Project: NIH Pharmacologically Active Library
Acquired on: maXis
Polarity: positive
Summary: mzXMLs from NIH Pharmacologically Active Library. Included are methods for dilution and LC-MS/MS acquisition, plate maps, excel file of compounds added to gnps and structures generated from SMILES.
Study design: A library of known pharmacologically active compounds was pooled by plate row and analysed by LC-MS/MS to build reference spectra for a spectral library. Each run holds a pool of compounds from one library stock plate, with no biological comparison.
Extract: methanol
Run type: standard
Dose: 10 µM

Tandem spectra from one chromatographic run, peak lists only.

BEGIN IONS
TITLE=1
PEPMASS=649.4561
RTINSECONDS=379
90.9752 7
101.0645 8
158.9656 6
214.0986 9
257.1526 8
260.1679 7
288.0124 8
293.1388 9
349.2664 7
352.8800 9
359.2496 7
359.3590 10
366.9789 7
389.1749 7
396.9008 6
408.7647 6
423.0273 6
423.2402 8
435.3267 6
474.9334 6
480.1178 7
486.3130 8
518.6956 7
537.3909 8
560.7842 6
571.2869 8
579.4843 7
649.4466 100
END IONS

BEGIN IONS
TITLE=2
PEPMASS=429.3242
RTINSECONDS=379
67.9879 95
149.1398 49
158.0985 61
183.0493 62
187.1517 41
202.9056 62
210.1764 64
227.1042 69
236.9538 62
239.1310 52
249.1473 71
265.0219 49
273.0262 44
311.2986 100
324.8934 69
327.1143 72
329.3860 46
345.1905 57
353.2316 64
354.2086 59
354.8494 52
357.2078 72
365.1396 74
382.0305 51
395.6804 82
402.1640 44
411.0697 75
421.8778 44
END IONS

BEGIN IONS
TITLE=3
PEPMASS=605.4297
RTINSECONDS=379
121.0630 8
134.9888 7
135.0790 8
162.9730 9
194.9532 7
201.0641 11
238.8141 7
240.9256 11
327.2223 7
331.1838 9
331.2222 10
350.2745 7
350.8900 7
376.9320 9
382.8829 8
399.1045 8
414.2395 8
415.8857 9
443.6549 12
447.0613 8
457.9676 9
490.3594 11
498.7558 8
515.3693 8
521.5008 12
562.3124 9
601.8602 8
605.4224 100
END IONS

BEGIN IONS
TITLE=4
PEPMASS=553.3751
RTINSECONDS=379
107.9696 34
157.0990 53
173.9767 34
179.1576 44
187.0836 14
189.0515 48
200.0973 52
202.0757 39
225.1468 31
268.7415 31
337.7941 31
338.2003 20
351.1697 57
354.3284 49
354.3584 40
402.9347 46
407.2691 25
415.8005 28
473.3602 52
484.1909 53
491.1354 35
497.1791 42
515.1931 26
519.0810 23
544.7854 20
551.2432 38
551.3529 100
END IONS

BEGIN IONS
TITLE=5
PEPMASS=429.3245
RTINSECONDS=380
114.8637 79
115.1091 83
143.0869 81
172.9700 73
177.0113 81
197.9687 96
202.9933 52
214.1625 92
228.9915 87
282.1816 65
285.1549 73
285.9420 77
310.1756 73
315.2190 60
331.2161 96
337.1978 50
341.2007 62
353.9836 77
361.1644 62
371.1616 73
383.8491 85
383.9388 60
388.2798 62
393.7504 92
407.7791 100
413.3767 58
416.2224 52
425.8399 77
END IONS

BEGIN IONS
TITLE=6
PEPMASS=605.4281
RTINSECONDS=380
163.9755 11
260.9034 12
267.8936 14
283.1185 13
285.8948 10
292.9546 12
305.2319 9
308.1458 14
317.1301 11
319.0327 12
333.1859 10
337.8487 13
350.2860 10
369.1016 16
371.8214 10
382.9060 14
383.1592 12
394.1454 16
400.1864 10
418.4912 10
451.2580 10
483.1006 10
487.4105 16
569.0528 10
584.7035 12
603.3646 10
603.4183 11
605.4202 100
END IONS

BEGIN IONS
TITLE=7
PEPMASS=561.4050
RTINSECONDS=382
134.0931 10
167.0509 7
176.9136 12
189.1638 8
215.0870 7
223.9241 13
228.9195 7
289.7580 5
302.9693 8
315.1204 10
322.8697 7
331.1042 7
336.1027 9
346.8307 7
350.1188 11
361.8574 10
371.8602 6
386.1888 9
429.2726 8
442.0174 8
470.7657 9
474.8468 9
525.2939 6
552.3373 7
552.6882 5
559.3195 7
559.3525 7
561.3978 100
END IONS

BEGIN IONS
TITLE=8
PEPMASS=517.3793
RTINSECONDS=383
90.0965 32
117.0199 40
126.0965 37
143.0139 100
144.0220 44
149.1327 49
213.1272 36
215.0901 57
223.8945 49
231.9592 40
242.0858 37
250.0406 39
258.1880 44
298.7061 33
302.1559 32
311.3024 37
330.8727 32
351.0880 33
371.1508 38
371.2314 36
397.1708 44
401.1552 35
425.4301 36
439.0434 38
461.0784 34
473.2828 35
500.7229 42
515.3743 40
END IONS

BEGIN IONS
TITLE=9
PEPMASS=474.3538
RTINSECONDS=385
76.0778 19
178.0617 30
189.0598 23
196.8531 31
214.1656 20
238.1564 21
250.1820 30
251.9607 24
268.8917 30
282.1819 20
313.2189 28
313.2647 25
317.1056 21
351.8079 21
368.3567 34
369.1249 31
369.1517 21
371.0010 25
376.3180 25
382.2874 28
394.2881 24
402.9987 25
403.1546 30
408.0086 21
435.6841 23
467.9630 38
471.3575 34
474.3482 100
END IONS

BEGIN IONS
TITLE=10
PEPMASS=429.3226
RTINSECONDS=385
121.1069 68
121.9648 51
133.0603 71
171.1010 42
179.9684 43
190.9638 71
196.9062 60
207.0374 43
214.1569 48
215.1542 62
216.1069 71
279.9762 66
280.9962 68
281.1263 54
287.2800 46
288.9455 58
297.2183 43
304.8707 55
314.8343 46
316.2343 38
326.7329 38
326.9236 100
348.8463 38
381.2258 37
399.3472 49
424.8101 35
426.0663 35
427.2810 40
END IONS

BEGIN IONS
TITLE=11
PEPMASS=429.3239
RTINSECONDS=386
137.9838 4
150.8854 5
199.1302 9
214.1541 8
224.1030 9
234.9973 8
237.1226 10
244.8217 6
254.8790 8
258.7351 8
274.1820 8
278.1079 7
294.1145 8
295.8579 8
300.1320 8
310.1446 8
313.2051 6
321.1235 5
325.0875 8
341.1793 8
360.3561 9
364.4215 7
374.3441 6
383.3430 8
407.2651 8
407.7919 9
426.3049 6
429.3183 100
END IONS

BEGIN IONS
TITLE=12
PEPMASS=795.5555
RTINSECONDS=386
115.0773 65
168.0712 98
268.0114 78
320.1684 65
321.1770 100
323.9151 54
336.2635 85
375.1570 72
385.1885 63
387.1989 70
388.2414 61
419.0745 57
423.0237 68
436.9732 59
527.2805 61
528.1492 70
529.7789 67
537.3823 74
550.7952 63
555.9031 59
590.1266 56
590.8521 59
636.6614 67
666.2198 83
714.2358 70
745.6538 61
782.5790 74
792.6052 59
END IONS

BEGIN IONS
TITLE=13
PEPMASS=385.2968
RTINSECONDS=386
99.9850 15
108.8629 11
109.8703 13
116.9553 16
121.1004 13
135.0029 13
137.1318 12
159.0435 7
179.9899 9
184.0742 10
205.0576 17
209.1334 14
216.1744 8
227.0835 18
228.8143 16
246.9877 11
275.3169 19
285.8516 12
304.9231 12
309.2094 13
315.1030 14
321.2234 12
323.9796 11
326.2800 9
366.2019 8
382.3655 15
383.2339 13
385.2939 100
END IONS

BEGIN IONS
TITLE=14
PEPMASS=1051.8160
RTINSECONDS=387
120.9821 10
128.9554 8
129.9836 7
175.0339 7
224.8813 7
235.8279 9
280.8864 8
302.0453 7
330.2394 7
334.0954 7
349.1738 9
380.0960 9
400.0279 7
439.0184 7
439.3813 7
464.8470 8
498.6852 8
500.1842 9
515.8353 8
537.3932 100
537.4846 8
538.3940 45
539.3941 15
556.6260 7
623.5419 10
797.5607 7
833.4459 7
969.9861 8
END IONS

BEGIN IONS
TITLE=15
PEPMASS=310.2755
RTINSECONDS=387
95.0831 79
98.9865 38
109.0989 100
119.0481 49
119.0872 44
129.0707 36
155.1024 44
156.8897 33
164.1389 31
165.1658 38
196.0750 33
202.8775 42
215.1514 25
218.8780 32
236.1123 30
237.1747 57
242.0300 22
291.1218 28
293.1732 26
298.1492 26
END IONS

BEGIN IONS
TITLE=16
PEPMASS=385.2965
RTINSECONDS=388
115.9801 11
133.0650 14
145.0125 10
164.8920 12
165.9543 11
177.0937 13
189.0490 15
215.0579 19
219.0193 12
229.0702 16
233.0790 10
253.8536 3
254.1391 5
256.1101 8
285.1689 26
287.1317 15
293.1288 19
299.0949 12
309.1929 5
310.2076 14
316.1496 12
319.3533 12
328.2170 15
345.1464 12
348.9691 24
357.1517 13
365.1437 11
385.2909 100
END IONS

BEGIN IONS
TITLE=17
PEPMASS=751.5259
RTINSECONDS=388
166.9172 7
215.0579 5
221.1570 6
237.0398 6
248.2122 6
279.9664 6
283.0285 8
309.2164 4
315.2301 5
317.2050 6
322.1657 5
328.1088 5
365.8096 5
368.3492 7
394.0750 7
431.8871 6
438.2221 4
464.8040 5
510.2361 7
553.3531 6
577.8807 6
581.6043 5
593.3170 6
601.6849 5
644.2166 7
663.0025 5
742.8356 5
751.5181 100
END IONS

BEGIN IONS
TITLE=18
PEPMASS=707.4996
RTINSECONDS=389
123.1104 2
223.0046 4
240.8483 3
259.0486 3
276.9669 3
309.2231 3
325.2127 4
395.9060 4
419.1880 4
421.2116 3
421.9758 2
422.2253 2
438.4425 4
489.0423 3
499.0624 3
504.7878 2
507.1696 3
519.5027 3
525.2024 3
525.2921 3
527.2753 4
583.0302 2
587.4020 2
605.1164 3
609.3491 3
663.4478 2
694.8469 3
707.4906 100
END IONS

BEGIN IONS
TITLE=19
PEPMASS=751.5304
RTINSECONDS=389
97.0298 88
128.1091 60
128.9575 56
184.9364 58
241.8811 56
242.9285 56
257.1333 96
282.9981 94
304.2315 100
308.2404 62
318.3116 60
326.8407 68
333.7349 56
335.2127 88
345.2385 72
350.8900 92
369.8708 100
371.9176 70
422.8676 68
435.7794 76
436.8936 68
454.8635 74
474.2092 100
497.3121 60
557.2595 76
651.7344 86
711.9707 68
748.3836 80
END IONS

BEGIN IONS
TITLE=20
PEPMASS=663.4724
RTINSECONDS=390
129.9811 53
173.0748 49
288.9182 72
309.2008 93
310.2108 76
326.1897 50
326.9054 65
347.9619 69
356.8015 59
365.7521 64
371.8178 49
378.2469 49
383.1516 62
385.2270 51
392.7560 54
415.3703 51
426.9497 49
482.2701 100
496.2748 50
496.9038 64
503.7508 88
530.7452 51
581.6948 57
605.4346 62
615.7330 59
630.5984 55
633.8563 55
654.7306 65
END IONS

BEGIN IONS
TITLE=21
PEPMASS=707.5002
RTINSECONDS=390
129.9811 48
193.1095 83
244.1087 100
250.8560 62
255.0725 77
267.1483 77
267.1841 55
277.0895 65
301.2083 45
353.1566 50
368.3412 60
372.2785 52
376.1788 65
379.2617 75
394.7702 52
438.0217 45
438.8051 53
456.2356 45
464.7863 58
468.1004 52
476.8176 60
479.7732 77
526.2839 50
537.3870 52
539.3959 67
568.4503 73
579.1918 68
695.6655 77
END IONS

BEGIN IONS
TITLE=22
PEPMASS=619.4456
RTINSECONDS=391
105.0693 2
129.9903 2
168.9471 3
170.0509 3
180.9551 2
297.1704 2
317.0491 3
344.2004 3
347.8250 3
382.7664 2
390.2596 2
400.0995 3
401.2548 2
416.8039 3
419.4207 3
437.0688 2
437.2373 6
456.7549 2
483.3815 2
526.1978 3
531.0393 2
533.3718 2
571.3635 3
577.3483 5
577.9429 2
595.4812 2
617.8939 2
619.4386 100
END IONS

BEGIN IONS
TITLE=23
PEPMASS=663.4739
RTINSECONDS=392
133.9849 72
137.1364 81
159.1213 100
194.0623 83
203.8083 72
226.9394 92
227.1194 75
271.9357 57
327.0641 68
375.0104 72
376.3027 68
385.1689 58
426.2226 60
451.4195 64
481.2526 58
483.0927 60
495.2875 83
497.1972 64
514.2994 57
538.6248 60
542.2106 92
549.9406 70
585.6915 68
607.3860 60
607.4400 75
619.3889 81
624.6755 66
661.9011 64
END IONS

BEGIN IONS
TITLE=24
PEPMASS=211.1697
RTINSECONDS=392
67.9485 49
96.0599 100
107.0760 36
141.0659 44
142.0510 29
142.0676 28
145.0820 26
155.0602 31
171.1063 82
182.0867 27
184.0916 50
196.0944 17
196.1251 37
198.1203 50
END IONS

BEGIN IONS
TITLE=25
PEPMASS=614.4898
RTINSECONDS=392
106.0897 79
133.0835 68
134.0840 60
139.0754 54
162.0090 63
177.1123 65
218.0042 57
226.1845 100
234.9881 83
279.1577 54
301.1361 57
310.2252 86
311.8293 71
313.3213 59
327.1974 63
371.1316 57
371.2083 63
372.2251 60
379.3009 59
394.3832 59
415.2531 54
479.7824 57
537.4060 62
544.1728 51
551.8185 51
555.8889 71
562.8274 78
596.6523 54
END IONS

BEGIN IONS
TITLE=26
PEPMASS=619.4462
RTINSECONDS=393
123.9068 68
133.0833 70
160.9290 67
171.0203 62
177.1175 64
189.9338 85
199.0907 76
216.9798 77
235.0063 59
240.1324 61
242.9573 100
254.8693 67
274.9272 77
315.8806 67
331.6767 61
338.3322 62
363.0851 85
404.1664 70
410.4890 74
421.1751 67
437.2265 68
448.1859 83
477.9573 62
493.1490 61
520.6605 67
537.4243 61
567.6727 61
616.4745 64
END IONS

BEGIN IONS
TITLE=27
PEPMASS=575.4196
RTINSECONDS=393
161.0199 50
185.1125 49
192.1125 60
196.1752 51
199.0907 49
210.8869 54
241.1853 70
285.1250 57
293.2173 51
296.2378 51
312.7260 80
324.1478 51
338.0284 71
371.7029 49
380.7402 56
393.1981 100
403.9823 83
426.9871 50
428.8975 53
428.9799 99
458.1510 47
481.2394 56
495.3481 49
498.0051 50
505.4278 61
519.4758 54
542.6137 53
573.7874 50
END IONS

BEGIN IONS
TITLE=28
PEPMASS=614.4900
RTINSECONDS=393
133.0810 58
153.0345 65
176.1203 89
177.1166 82
216.9798 47
219.1046 92
221.1244 53
232.9574 48
291.0945 81
306.0883 85
307.2455 52
311.3022 48
317.8043 48
325.1734 55
329.1912 58
331.6660 40
347.8174 45
368.3415 68
400.9955 45
420.1791 82
463.2517 55
472.7847 77
485.7691 44
494.0245 58
496.7223 100
506.1126 65
522.2239 74
612.3796 58
END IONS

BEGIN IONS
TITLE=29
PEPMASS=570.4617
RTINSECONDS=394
123.1193 62
131.0818 74
133.0815 86
135.0976 63
145.0148 66
159.1037 79
173.0723 47
174.8126 62
188.9340 52
199.9144 48
219.1783 75
270.9616 48
280.8995 51
307.2455 75
309.2003 100
309.2267 71
311.0002 52
311.2973 51
312.2849 74
327.1864 53
329.1839 58
331.1404 52
379.7893 47
382.9376 52
416.2838 60
444.1667 49
555.2882 48
567.8332 52
END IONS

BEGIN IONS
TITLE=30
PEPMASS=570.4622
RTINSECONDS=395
157.1340 59
176.8289 30
178.1148 42
187.1082 64
221.0829 50
227.9539 44
243.0186 53
252.1187 47
258.9078 55
282.2956 53
291.2031 35
297.2732 32
301.1602 34
303.8464 34
309.2008 100
311.3037 48
314.2025 45
347.1978 43
352.8016 38
356.8920 38
368.3513 39
415.7682 36
426.2676 44
485.8962 35
496.2433 38
524.3547 38
549.3384 27
568.3463 38
END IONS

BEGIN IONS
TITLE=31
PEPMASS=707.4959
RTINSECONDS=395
156.9893 94
157.1016 98
163.1458 74
175.0969 92
195.0394 91
201.9429 83
233.0728 55
233.9396 55
252.1503 70
266.8363 51
286.9461 57
291.8930 51
294.8896 85
299.1361 45
314.9014 68
340.3230 66
366.3311 64
367.1430 53
375.0257 45
383.1402 72
385.1843 66
466.2853 62
564.0082 100
590.0972 49
599.9479 47
648.7607 55
660.4218 66
705.4697 64
END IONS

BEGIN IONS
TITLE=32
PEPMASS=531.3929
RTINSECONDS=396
111.1171 2
134.9912 3
143.0347 3
172.8864 3
184.8444 2
202.1182 3
234.8659 3
242.8479 3
248.7234 3
250.1820 2
266.9793 3
279.2640 3
282.9011 3
349.1765 6
371.7566 3
381.7428 3
422.2255 3
429.3056 3
438.8596 2
440.0487 2
448.7674 3
458.1083 3
459.9590 3
470.2865 2
489.0998 3
515.5004 2
525.4626 2
531.3851 100
END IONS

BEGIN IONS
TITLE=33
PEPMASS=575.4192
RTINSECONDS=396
111.0458 61
117.0520 41
120.0730 63
133.0580 43
156.9868 61
173.1534 65
205.1173 91
224.9737 57
268.1676 83
302.1280 48
310.2250 37
315.1769 57
316.8221 72
334.9870 70
349.2627 67
361.1686 85
374.7135 56
376.3295 33
390.4009 94
392.8311 44
404.1743 54
408.2820 85
435.2769 44
448.3880 67
459.2208 80
459.2592 56
501.9302 52
543.3649 100
END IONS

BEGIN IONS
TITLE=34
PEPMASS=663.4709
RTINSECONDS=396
115.0772 16
219.1399 9
259.1352 12
267.1354 14
273.1052 11
295.1938 12
302.2011 11
327.0747 10
350.8081 12
357.1778 13
376.3244 14
391.8258 10
426.7115 13
437.0935 12
439.2083 21
458.7816 12
497.2679 9
498.0494 10
498.2715 11
541.5570 13
551.3273 15
579.3597 11
583.4197 12
599.6017 14
620.3795 16
659.3940 12
661.4655 10
663.4618 100
END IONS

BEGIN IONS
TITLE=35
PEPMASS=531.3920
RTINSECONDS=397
104.9916 10
115.0729 11
117.9430 9
123.1501 16
133.0257 15
134.9888 16
156.9543 15
224.8661 12
235.0305 11
237.0364 13
241.0429 12
246.8622 12
257.1109 14
263.0812 12
281.0594 10
303.1526 11
311.2843 8
330.9663 12
360.2271 10
416.4214 10
417.1569 12
423.7888 9
457.3159 10
475.1674 10
482.3879 16
520.2422 11
528.3954 13
531.3847 100
END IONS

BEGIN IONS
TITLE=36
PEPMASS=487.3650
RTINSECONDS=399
121.0586 100
125.0592 63
130.9860 88
140.9759 69
165.0580 71
199.1299 88
216.9884 65
241.1017 78
300.3488 73
319.8511 69
334.7173 69
406.2695 55
422.6630 57
431.1962 61
459.2846 59
485.3433 67
END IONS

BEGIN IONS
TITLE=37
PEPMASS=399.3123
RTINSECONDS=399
127.9199 14
135.0073 9
136.1545 5
141.0374 12
160.1295 12
179.1495 11
184.1118 7
186.8658 4
187.8929 8
208.9374 15
209.9340 10
218.1098 9
220.9171 7
224.1414 10
225.1139 13
229.2899 13
237.9843 5
256.7983 12
264.0539 8
278.2632 11
281.0962 12
309.8428 6
311.2774 17
322.3976 11
324.7964 9
360.7411 14
373.3199 7
399.3069 100
END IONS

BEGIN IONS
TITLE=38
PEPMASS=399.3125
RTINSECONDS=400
99.1230 7
144.0887 7
154.9957 7
155.0378 9
157.0516 7
160.9062 6
162.9221 10
182.7801 7
191.1591 7
200.1085 7
202.1040 6
210.1793 7
231.0776 7
233.8999 10
235.1588 7
244.7934 7
253.0992 11
257.2738 8
283.2594 8
288.9048 6
295.1322 6
310.2108 7
311.1230 6
312.1384 6
318.1413 7
337.9441 7
369.2051 7
399.3069 100
END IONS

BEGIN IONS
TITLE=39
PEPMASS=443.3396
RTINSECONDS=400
107.0862 16
123.0044 16
146.9964 16
171.1087 13
189.1090 16
220.1310 14
220.9438 19
245.8626 17
261.1254 12
271.1516 16
310.9615 14
332.0754 7
342.3121 6
355.2394 7
362.1374 10
396.1873 19
399.7926 12
404.1942 10
426.1031 12
435.8750 11
443.3358 100
END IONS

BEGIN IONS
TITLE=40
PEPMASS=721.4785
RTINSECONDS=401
133.0878 40
177.1333 45
255.8615 37
270.1300 45
279.0910 35
285.1619 40
297.1290 30
352.0131 26
360.7525 45
377.1600 36
378.9324 43
434.2891 23
436.7564 45
469.0312 33
482.6811 32
521.0735 58
525.2709 29
537.3779 24
550.7151 35
617.6063 29
651.3129 34
673.4048 44
683.1810 28
685.4459 58
686.4102 28
707.3844 26
719.2064 31
721.4711 100
END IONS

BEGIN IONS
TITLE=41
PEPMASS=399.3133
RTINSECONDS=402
136.0735 32
146.1148 21
158.9282 21
200.8923 21
215.1749 18
232.1776 9
252.1570 26
323.1456 25
328.0154 34
343.0791 13
377.7253 24
396.2831 21
399.3107 100
END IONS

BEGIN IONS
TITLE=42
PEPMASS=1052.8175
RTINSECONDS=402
226.8377 7
254.7966 7
274.1064 5
346.8719 7
353.1910 5
357.0504 8
369.1904 9
388.9400 8
419.4578 7
497.3708 6
499.8284 5
506.0193 8
508.2469 7
525.7098 5
532.8070 6
533.7032 5
537.3949 100
537.4711 6
538.3898 32
538.9949 5
539.3999 21
540.3270 5
544.6841 7
705.0954 7
751.6992 6
897.5997 5
996.0518 8
1019.5052 5
END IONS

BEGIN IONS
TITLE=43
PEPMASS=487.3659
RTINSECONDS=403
130.9932 64
163.1436 51
167.1052 61
189.9945 88
194.9120 58
203.8654 58
220.2526 68
233.9340 100
248.8464 59
254.1332 63
257.1180 86
285.0617 54
293.1906 75
295.8035 93
321.1310 64
322.2805 73
336.1690 58
348.2943 73
350.2610 54
379.1736 56
383.1682 66
387.1211 76
420.8819 64
459.2815 71
471.1684 51
474.1324 51
480.7864 66
485.1080 78
END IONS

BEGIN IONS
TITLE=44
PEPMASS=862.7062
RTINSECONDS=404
277.2128 10
327.9399 10
345.1839 13
350.2610 11
381.0594 15
385.1812 15
389.7335 10
401.8098 12
422.2141 13
427.3170 11
449.9202 10
531.2052 10
537.3053 10
537.3952 100
537.4760 15
537.9099 13
538.3906 30
539.3851 22
539.5239 14
542.3969 10
552.2308 10
589.6584 11
608.1131 11
620.9659 11
647.7029 10
685.4319 11
846.1012 12
859.5090 10
END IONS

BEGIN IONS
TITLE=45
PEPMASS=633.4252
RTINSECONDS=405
123.1127 20
175.9143 14
193.9929 18
194.9449 22
226.9453 29
247.1346 18
291.8828 17
330.8254 19
333.9605 28
335.1437 15
354.8420 21
375.2955 31
377.7711 17
385.1862 33
401.7691 20
403.1746 21
403.7103 15
492.4420 19
493.3478 18
510.6765 16
531.2913 24
563.2568 14
582.3483 15
583.3621 17
587.4209 18
602.7151 15
631.4288 16
633.4180 100
END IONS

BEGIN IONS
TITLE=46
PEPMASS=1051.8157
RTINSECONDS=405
101.0605 5
219.0604 4
223.1237 6
228.1883 6
243.9316 5
277.1062 5
294.1347 5
352.8238 4
367.9824 5
383.7793 6
456.9418 5
460.4415 5
465.2286 4
537.3958 100
538.3987 35
539.3912 23
540.3848 5
541.4089 5
571.7010 4
578.7468 4
624.7896 6
630.0092 4
709.1273 5
726.7102 4
740.7752 5
830.3223 4
843.8662 4
1005.1100 5
END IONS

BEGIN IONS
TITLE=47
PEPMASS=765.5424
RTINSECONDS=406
71.8840 65
138.0421 67
201.0246 57
210.9937 56
247.1344 93
249.1516 100
249.1755 56
250.1882 70
269.0874 61
288.9115 63
313.1342 61
350.7893 67
374.2820 85
406.8434 63
408.7847 69
425.8196 80
439.7438 72
441.4483 70
458.2061 63
508.8429 81
512.4770 65
532.8198 63
537.3958 85
538.4210 57
581.8390 72
602.7002 72
629.7192 57
674.4639 83
END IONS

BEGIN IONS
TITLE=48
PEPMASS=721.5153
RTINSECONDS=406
56.0486 86
95.0869 63
261.1318 63
275.3298 61
331.1801 78
358.7819 65
359.3777 69
374.3012 82
381.1828 67
411.3158 67
439.2014 82
458.1891 92
477.0393 78
489.2808 80
525.2845 67
537.4000 86
538.4672 75
549.0349 88
550.4069 98
570.3405 76
592.7009 84
661.3680 90
675.1102 65
685.4000 63
685.4354 76
702.3749 100
717.3340 63
719.5092 73
END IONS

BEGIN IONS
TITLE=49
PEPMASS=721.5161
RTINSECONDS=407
162.9476 100
184.8932 62
190.1287 65
233.1823 72
260.0846 65
295.7722 65
302.9902 63
315.0640 70
324.7716 72
329.1443 65
347.0347 80
360.1822 62
363.2028 67
374.3172 72
375.2969 82
382.8247 72
394.2883 73
409.9489 67
420.2281 65
484.8221 68
505.3742 75
525.3007 77
544.0984 62
607.1063 67
618.4925 63
620.3104 62
637.3544 80
689.7311 83
END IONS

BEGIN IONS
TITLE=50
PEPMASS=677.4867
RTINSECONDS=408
153.8951 4
181.0916 4
210.9939 3
304.0686 4
318.1166 4
337.8528 4
365.2159 4
371.6953 3
392.2201 4
395.1898 4
416.5072 4
439.2017 3
454.1934 5
455.1993 4
481.2504 4
482.2581 4
505.6874 6
514.2000 5
537.3866 5
537.4336 4
548.8954 4
552.3328 5
580.3425 4
613.3899 5
632.4446 4
655.5870 4
655.8266 4
677.4794 100
END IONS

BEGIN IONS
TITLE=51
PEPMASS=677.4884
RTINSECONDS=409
129.9856 51
164.1744 64
237.1345 60
238.8447 67
241.1140 51
267.1060 69
274.1552 100
277.2717 73
283.2626 57
313.0285 81
313.0848 67
317.0309 51
332.8228 51
343.1263 66
377.1560 61
402.1598 55
402.2077 81
442.4901 61
446.8676 54
465.4902 57
481.2730 51
516.3952 75
549.7252 60
594.3153 60
631.3583 51
643.8773 69
649.9520 60
659.8178 54
END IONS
